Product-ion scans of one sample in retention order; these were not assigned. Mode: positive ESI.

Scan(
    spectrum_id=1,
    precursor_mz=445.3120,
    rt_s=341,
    mass=[445.3088, 443.3125, 443.2049, 443.1305, 389.0236, 371.2131, 341.2381, 233.0207, 175.0938, 175.0746, 172.9526, 140.0641],
    y=[100, 6, 4, 6, 7, 5, 6, 6, 6, 11, 7, 7]
)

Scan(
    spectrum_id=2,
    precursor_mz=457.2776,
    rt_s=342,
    mass=[457.2765, 455.1997, 439.2472, 435.0151, 434.6819, 416.3066, 414.2572, 411.2736, 333.0083, 325.1038, 287.9510, 238.1425, 193.1192, 107.9629],
    y=[100, 9, 9, 9, 9, 7, 6, 10, 9, 6, 8, 7, 5, 6]
)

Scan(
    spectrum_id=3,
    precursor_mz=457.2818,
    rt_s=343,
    mass=[457.2797, 455.1730, 415.2228, 413.3340, 411.2686, 373.2841, 332.2205, 301.0194, 253.1398, 243.1171, 195.0984, 169.1275, 113.0103, 107.0835],
    y=[100, 6, 5, 7, 13, 6, 7, 6, 7, 5, 6, 10, 6, 8]
)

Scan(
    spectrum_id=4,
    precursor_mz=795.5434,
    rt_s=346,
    mass=[795.5507, 794.0107, 791.6221, 773.0107, 727.9378, 724.0424, 456.2467, 427.0536, 377.7132, 329.0573, 309.9559, 299.2442, 221.1167, 175.1311],
    y=[100, 6, 14, 5, 9, 5, 7, 5, 7, 5, 6, 7, 6, 6]
)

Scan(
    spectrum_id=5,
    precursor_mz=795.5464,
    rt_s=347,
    mass=[795.5494, 751.0142, 736.0309, 733.9147, 731.0109, 711.5583, 704.4020, 677.0841, 666.9539, 608.0366, 571.0724, 494.4892, 475.4984, 255.1529],
    y=[100, 3, 3, 3, 3, 3, 4, 2, 3, 4, 4, 3, 3, 3]
)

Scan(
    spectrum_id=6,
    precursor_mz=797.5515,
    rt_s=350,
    mass=[797.5546, 795.5427],
    y=[16, 100]
)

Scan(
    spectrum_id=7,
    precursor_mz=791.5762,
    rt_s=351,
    mass=[776.5952, 773.5839, 769.1036, 762.6030, 752.5174, 731.0590, 708.0399, 520.3219, 299.0626, 291.2122, 223.0311, 192.9569, 175.1311, 117.0902],
    y=[59, 52, 39, 50, 38, 38, 36, 59, 64, 39, 44, 38, 100, 42]
)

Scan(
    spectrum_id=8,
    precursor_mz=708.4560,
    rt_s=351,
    mass=[708.4567, 688.9444, 662.4595, 661.4619, 660.9897, 628.7993, 621.0860, 603.2752, 369.2772, 368.7770, 359.1822, 321.8903, 302.1441, 245.1174],
    y=[100, 27, 31, 45, 20, 24, 24, 27, 20, 21, 26, 29, 18, 37]
)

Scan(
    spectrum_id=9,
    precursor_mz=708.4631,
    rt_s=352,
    mass=[708.4602, 662.4447, 603.9978, 603.4229, 587.1071, 573.0206, 553.4935, 549.9697, 548.3691, 545.3663, 477.2393, 465.0177, 272.1243, 255.1575],
    y=[100, 9, 14, 18, 13, 11, 9, 11, 9, 11, 14, 9, 12, 11]
)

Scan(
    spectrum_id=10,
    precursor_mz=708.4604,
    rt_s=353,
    mass=[708.4580, 663.4548, 662.4559, 661.4479, 648.8574, 634.2666, 539.2094, 482.9829, 456.9703, 416.4667, 413.0512, 410.0847, 272.8327, 269.7286],
    y=[100, 18, 12, 42, 12, 15, 17, 14, 14, 22, 14, 14, 12, 17]
)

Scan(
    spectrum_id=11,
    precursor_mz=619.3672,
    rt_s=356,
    mass=[619.3682, 573.3644, 558.0144, 540.0063, 477.9863, 475.9926, 413.9772, 393.9732, 351.9577, 331.9543, 290.9235, 289.9451, 287.9491, 245.9357],
    y=[100, 14, 27, 77, 23, 16, 20, 17, 14, 14, 13, 13, 15, 18]
)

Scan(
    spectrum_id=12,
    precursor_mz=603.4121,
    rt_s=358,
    mass=[603.4111, 594.1989, 582.4208, 575.4138, 561.9630, 558.0200, 549.0001, 335.2245, 301.1290, 291.1991, 272.1779, 218.1068, 149.0954, 117.0861],
    y=[100, 6, 5, 7, 6, 7, 8, 9, 6, 6, 6, 6, 10, 9]
)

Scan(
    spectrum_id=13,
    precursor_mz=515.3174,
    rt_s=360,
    mass=[515.3174, 513.3109, 495.3610, 474.1883, 469.3083, 467.2279, 421.1816, 415.2173, 411.2964, 411.2639, 397.2256, 389.1495, 316.8372, 177.1239],
    y=[100, 9, 5, 5, 11, 5, 5, 7, 5, 6, 5, 5, 5, 7]
)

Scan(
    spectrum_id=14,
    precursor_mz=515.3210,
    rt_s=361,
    mass=[515.3191, 512.5192, 472.0369, 471.2687, 470.8063, 469.3079, 468.8013, 404.7799, 397.3066, 369.7468, 347.0795, 237.1480, 166.9475, 133.0840],
    y=[100, 10, 8, 7, 6, 16, 12, 11, 7, 6, 6, 7, 7, 6]
)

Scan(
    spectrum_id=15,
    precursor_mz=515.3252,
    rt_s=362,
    mass=[515.3201, 512.3986, 485.0283, 483.1012, 474.2891, 469.3152, 376.0323, 315.0290, 311.1849, 279.2307, 197.0662, 181.0524, 177.1093, 139.0754],
    y=[100, 8, 11, 7, 10, 17, 14, 7, 7, 7, 11, 7, 8, 8]
)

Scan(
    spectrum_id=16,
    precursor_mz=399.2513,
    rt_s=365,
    mass=[399.2536, 397.2458, 380.3547, 380.2029, 356.9962, 353.4274, 327.2002, 300.1667, 299.1600, 296.2965, 287.0730, 199.0738, 134.9693, 101.0936],
    y=[100, 11, 8, 10, 7, 6, 8, 15, 98, 10, 6, 61, 7, 38]
)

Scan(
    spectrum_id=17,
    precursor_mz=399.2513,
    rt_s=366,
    mass=[399.2550, 376.9783, 357.2285, 340.0023, 299.1636, 217.1308, 212.9170, 199.0747, 191.9565, 140.0698, 126.9530, 108.0236, 101.0952, 101.0576],
    y=[100, 7, 9, 10, 86, 13, 7, 34, 7, 11, 10, 9, 16, 9]
)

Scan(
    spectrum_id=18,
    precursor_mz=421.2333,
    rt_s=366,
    mass=[421.2361, 419.1440, 335.2219, 321.1550, 242.9017, 221.0495, 210.0488, 156.9938],
    y=[100, 6, 8, 6, 9, 20, 8, 9]
)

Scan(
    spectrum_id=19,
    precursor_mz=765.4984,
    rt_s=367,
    mass=[765.4952, 744.8799, 725.0283, 719.5345, 682.8654, 677.4583, 615.1661, 421.2280, 389.9716, 389.2080, 353.0309, 350.9165, 317.2046, 144.0758],
    y=[100, 7, 6, 6, 6, 7, 6, 6, 6, 7, 7, 7, 10, 12]
)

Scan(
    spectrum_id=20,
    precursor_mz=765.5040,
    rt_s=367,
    mass=[763.5178, 762.5722, 762.0947, 761.5520, 683.0916, 651.1920, 585.0535, 524.6763, 421.2408, 356.2324, 327.2215, 297.1806, 265.1041, 175.0912],
    y=[41, 67, 63, 72, 41, 43, 48, 100, 39, 52, 46, 59, 43, 63]
)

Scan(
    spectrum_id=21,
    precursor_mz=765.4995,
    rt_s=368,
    mass=[765.4948, 762.5458, 745.9574, 720.4780, 682.8981, 661.4650, 647.0052, 625.1699, 543.7224, 537.1373, 437.1991, 255.1580, 210.1170, 87.0321],
    y=[100, 3, 5, 3, 5, 3, 3, 5, 3, 3, 4, 4, 4, 6]
)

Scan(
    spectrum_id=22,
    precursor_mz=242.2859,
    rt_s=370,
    mass=[242.2865, 120.0818, 110.0978, 107.0721],
    y=[100, 7, 11, 8]
)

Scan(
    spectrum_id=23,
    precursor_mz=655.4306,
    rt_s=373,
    mass=[653.3472, 630.8729, 545.4042, 443.1617, 376.6761, 327.1797, 271.1885, 233.1770, 203.1253, 150.0522, 117.0891, 93.0623, 89.0483, 87.0450],
    y=[10, 9, 7, 7, 11, 8, 11, 11, 26, 11, 15, 10, 7, 100]
)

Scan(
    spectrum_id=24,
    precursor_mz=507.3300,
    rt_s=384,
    mass=[507.3333, 505.3353, 504.3783, 461.1830, 422.2206, 421.2374, 400.2040, 358.2597, 331.7328, 330.1890, 307.2626, 288.1572, 217.1474, 140.9286],
    y=[100, 19, 13, 7, 8, 7, 8, 7, 8, 10, 10, 9, 10, 8]
)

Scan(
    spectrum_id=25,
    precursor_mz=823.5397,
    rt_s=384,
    mass=[823.5461, 821.4504, 819.5755, 803.1631, 791.4014, 785.3472, 722.0841, 703.4228, 652.2598, 554.3044, 489.1746, 395.0899, 323.2273, 303.1685],
    y=[100, 7, 7, 7, 9, 10, 10, 7, 8, 9, 7, 8, 9, 8]
)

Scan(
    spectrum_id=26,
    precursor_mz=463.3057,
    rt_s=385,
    mass=[463.3051, 461.2546, 446.2690, 417.1751, 407.0526, 345.2344, 337.9449, 335.1685, 326.2416, 215.0927, 199.0839, 162.0495, 115.0749],
    y=[100, 16, 4, 6, 8, 5, 5, 6, 5, 4, 6, 5, 8]
)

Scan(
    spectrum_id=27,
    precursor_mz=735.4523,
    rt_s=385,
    mass=[735.4489, 689.4474, 689.4066, 633.3866, 631.3980, 622.0834, 613.3618, 519.2689, 481.2612, 338.1628, 313.8752, 229.8090, 199.1179, 197.1180],
    y=[100, 11, 5, 5, 6, 8, 5, 6, 5, 5, 7, 8, 6, 6]
)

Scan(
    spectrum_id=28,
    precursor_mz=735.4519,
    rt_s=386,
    mass=[735.4505, 730.6072, 690.4660, 689.4453, 647.3893, 646.0145, 632.4087, 570.9606, 321.1520, 306.7584, 241.1066, 203.1315, 156.9763, 156.9473],
    y=[100, 5, 10, 21, 5, 5, 5, 6, 5, 5, 5, 5, 5, 5]
)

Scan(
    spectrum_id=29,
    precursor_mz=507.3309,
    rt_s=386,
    mass=[507.3344, 505.3294, 505.2733, 487.2619, 463.2770, 417.7371, 389.1536, 387.1068, 358.2732, 309.0282, 306.2556, 283.1763, 191.9502, 171.0553],
    y=[100, 7, 12, 7, 7, 8, 8, 9, 7, 8, 7, 11, 9, 6]
)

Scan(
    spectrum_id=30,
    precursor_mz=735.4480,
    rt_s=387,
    mass=[735.4533, 732.5207, 731.5138, 691.4433, 690.4539, 689.4472, 670.7057, 644.4188, 632.9562, 631.4179, 458.2882, 296.1832, 197.1120, 163.0349],
    y=[100, 6, 3, 3, 5, 13, 3, 3, 4, 3, 4, 4, 3, 3]
)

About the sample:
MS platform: maXis
Study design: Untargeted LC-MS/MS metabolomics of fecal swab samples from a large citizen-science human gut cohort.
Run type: blank
Study: AmericanGut3K dataset
